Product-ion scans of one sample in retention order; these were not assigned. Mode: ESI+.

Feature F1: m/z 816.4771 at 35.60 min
116.9672  2, 124.1112  4, 124.9985  4, 184.0718  100, 185.0753  5, 195.0347  6, 337.2715  9, 461.2007  3, 479.2102  4, 816.4794  18

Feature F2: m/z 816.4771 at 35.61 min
183.9960  76, 194.9677  48, 196.0854  89, 196.7698  10, 337.2379  100, 461.2635  36, 462.2244  11, 631.6554  31, 643.5554  10, 644.4267  18, 742.5120  10, 797.6683  10, 798.6703  22, 816.4825  71

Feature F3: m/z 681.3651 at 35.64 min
184.0445  14, 185.0475  20, 309.2157  9, 535.6854  15, 559.1110  9, 597.1508  9, 617.5527  12, 621.4047  77, 622.3717  100, 623.5463  21, 625.3462  10, 635.4809  10, 639.4424  9, 663.5649  33

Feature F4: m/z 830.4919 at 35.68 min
184.0166  6, 210.1948  19, 645.4513  100, 689.5828  10, 707.4685  5, 732.7758  3, 756.4885  3, 771.4130  7, 787.4636  6, 812.5518  7

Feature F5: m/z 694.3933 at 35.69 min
183.9886  36, 551.5004  5, 553.4485  28, 570.5081  3, 620.5151  4, 621.3763  100, 622.1882  7, 633.9807  4, 636.6696  3, 638.2935  3, 645.4357  4, 659.3933  4, 676.3624  27, 677.2809  6

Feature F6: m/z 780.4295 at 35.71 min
160.1275  5, 184.0641  28, 595.5276  8, 597.5891  6, 621.6039  7, 639.5681  28, 655.6721  3, 657.5098  3, 706.5288  3, 720.5375  6, 721.5057  34, 737.6367  3, 762.4739  100, 763.5455  3

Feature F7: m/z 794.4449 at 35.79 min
120.9654  17, 156.1364  3, 184.0718  100, 185.0751  10, 337.2703  15, 338.2739  15, 339.2814  8, 359.2539  4, 457.2203  5, 458.2330  12, 459.2383  6, 549.4598  4, 612.4628  8, 623.5015  7

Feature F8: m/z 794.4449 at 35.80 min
174.1379  22, 183.9680  15, 337.1014  19, 339.2563  22, 361.3817  13, 457.3495  23, 458.2707  35, 459.2341  33, 610.5087  9, 623.5712  20, 654.5114  25, 736.4403  14, 737.5054  11, 777.4374  100

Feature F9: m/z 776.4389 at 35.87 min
184.0252  78, 390.2752  9, 392.3386  20, 559.4996  6, 591.5525  20, 621.2931  30, 635.5957  22, 652.7266  27, 679.5815  5, 717.4503  17, 733.6093  7, 741.2245  9, 758.5496  100, 759.4927  10

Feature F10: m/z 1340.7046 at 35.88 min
563.5170  12, 694.9451  8, 719.1989  100, 720.3702  83, 721.4512  6, 734.6188  7, 761.6678  6, 855.7346  18, 931.3774  9, 1238.1107  7, 1266.8585  7, 1283.3318  17, 1296.4166  7, 1298.4972  9

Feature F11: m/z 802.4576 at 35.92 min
182.1079  100, 183.9452  57, 337.3502  7, 385.2898  7, 386.2040  8, 574.5254  4, 617.4670  16, 643.0710  4, 644.2637  17, 661.4883  19, 742.4055  9, 743.4680  10, 759.5137  5, 784.6167  61

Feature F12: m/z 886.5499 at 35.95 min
266.2747  38, 341.3337  35, 626.6354  79, 701.7555  100, 760.4816  36, 786.4324  32, 812.4829  82, 813.2152  32, 823.5887  35, 826.6490  80, 827.5007  91, 828.5131  34, 857.4852  41, 868.6248  97

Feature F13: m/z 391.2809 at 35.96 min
148.9668  100, 167.0392  22, 233.0879  3, 261.0916  22, 279.0739  100, 331.0161  3, 373.1901  5, 374.2593  3

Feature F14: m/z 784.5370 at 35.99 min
184.0290  11, 266.3360  3, 311.2517  4, 329.1782  9, 364.2405  54, 385.3224  2, 403.2170  11, 421.2805  100, 599.4962  3, 643.5077  91, 644.2174  4, 725.4655  3, 766.5242  43

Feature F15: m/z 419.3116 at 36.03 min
71.0350  17, 85.0854  20, 99.0234  5, 113.0740  15, 127.0285  69, 141.0001  12, 148.9024  7, 261.0438  23, 275.0490  100, 279.1639  15, 289.1668  8, 293.0659  72, 377.0613  5, 401.2582  12

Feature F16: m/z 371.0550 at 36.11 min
116.9673  15, 118.9829  2, 159.0139  3, 192.8962  2, 195.0347  100, 252.9532  2, 268.9478  8, 310.9945  10, 329.0050  11, 353.0414  5, 371.0516  6

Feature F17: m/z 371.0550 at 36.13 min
128.9630  8, 147.0637  7, 194.9750  25, 203.0744  4, 241.1899  7, 259.1741  26, 268.9156  6, 294.9356  14, 310.9899  16, 328.9697  100, 329.8097  4, 353.1547  30, 354.1537  4, 355.0508  23

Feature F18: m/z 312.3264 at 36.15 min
137.0914  17, 225.1074  16, 234.2115  17, 239.2234  23, 241.1815  15, 252.2728  19, 253.2378  37, 254.3040  16, 257.2361  41, 267.2268  31, 270.0733  16, 271.1670  20, 294.2179  100, 295.1768  57

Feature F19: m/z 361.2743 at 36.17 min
117.0584  17, 119.0975  15, 123.0707  15, 129.0632  18, 131.0876  14, 159.0776  17, 171.0050  18, 185.0337  16, 203.0864  100, 241.2357  17, 269.1689  87, 287.2431  24, 320.1304  14, 343.2749  40

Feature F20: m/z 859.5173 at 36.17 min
184.0718  100, 185.0746  10, 207.9967  8, 229.0007  3, 388.4107  3, 455.1824  13, 473.1949  11, 499.4244  2, 505.1978  19, 618.4053  3, 627.5306  2, 631.4452  2, 674.5143  5, 772.4900  6

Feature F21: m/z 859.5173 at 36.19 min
184.0686  6, 239.0992  23, 455.2763  8, 505.1288  28, 598.5270  6, 672.6118  24, 673.5031  27, 674.5963  100, 772.4133  13, 800.6083  11, 823.6422  7, 841.3984  28, 842.2104  20, 849.6193  6

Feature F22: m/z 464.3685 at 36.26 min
112.1440  8, 124.9990  100, 130.1218  7, 140.9154  8, 149.0221  21, 155.1442  6, 184.0716  91, 239.7914  9, 255.0408  8, 287.8031  8, 339.9135  7, 432.4654  8, 457.8408  7

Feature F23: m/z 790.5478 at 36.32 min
183.9675  6, 335.2654  5, 406.2985  2, 433.2054  25, 479.2658  5, 605.5281  100, 606.3424  2, 649.5053  7, 709.5508  2, 756.6056  4, 772.5264  20, 773.5510  13

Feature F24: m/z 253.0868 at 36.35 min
138.0983  32, 139.1650  5, 154.1412  3, 178.0705  21, 193.1135  7, 194.2025  8, 195.0857  11, 196.1294  66, 197.1928  3, 210.7995  24, 217.2206  5, 225.2414  2, 235.1540  100, 236.1753  54

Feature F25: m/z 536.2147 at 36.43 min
149.0437  51, 167.0542  17, 184.0710  5, 221.0822  9, 223.0624  8, 225.0403  3, 239.0924  6, 281.0490  47, 299.0593  100, 326.9627  4, 341.0154  5, 344.9736  25, 359.0251  13, 415.0338  33

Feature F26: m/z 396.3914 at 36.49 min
223.0741  27, 241.2761  25, 255.2548  20, 256.2512  16, 284.0479  16, 298.2318  41, 314.3672  19, 336.1704  21, 337.4198  15, 341.3329  19, 351.3495  21, 354.1945  15, 378.2953  100, 379.3939  74

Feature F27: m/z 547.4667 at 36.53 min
121.0185  7, 135.0214  13, 149.0676  12, 163.1158  7, 219.2070  16, 237.1575  77, 238.0573  7, 263.1843  16, 311.3489  7, 319.2562  15, 473.4699  11, 491.4819  7, 529.3942  7, 547.4586  100

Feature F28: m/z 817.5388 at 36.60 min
120.9653  5, 163.1105  25, 184.0718  24, 185.0754  3, 195.0014  3, 219.1726  100, 339.2866  9, 359.2550  4, 381.2370  6, 459.2455  6, 479.2128  7, 481.2293  3

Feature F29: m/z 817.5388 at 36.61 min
184.0086  3, 219.1617  7, 337.2421  2, 381.1853  3, 459.2291  15, 479.2136  23, 481.2332  6, 576.2291  78, 577.0188  3, 632.2379  100, 632.9230  4, 687.7419  3, 688.3805  19, 799.6158  8

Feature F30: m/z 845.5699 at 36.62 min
120.9654  9, 124.9992  4, 163.1111  3, 184.0719  100, 185.0754  10, 219.1727  26, 337.2707  5, 338.2749  5, 388.2910  5, 410.2742  4, 458.2342  4, 491.2244  4, 508.2454  6, 662.4766  9

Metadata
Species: Mus musculus
Preparation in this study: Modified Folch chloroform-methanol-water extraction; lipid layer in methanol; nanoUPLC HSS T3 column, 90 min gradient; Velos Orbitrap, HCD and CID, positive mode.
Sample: material: lung; method: LC-MS/MS lipidomics, HSS T3 column, Velos Orbitrap, positive mode; strain: C57BL/6J
Title: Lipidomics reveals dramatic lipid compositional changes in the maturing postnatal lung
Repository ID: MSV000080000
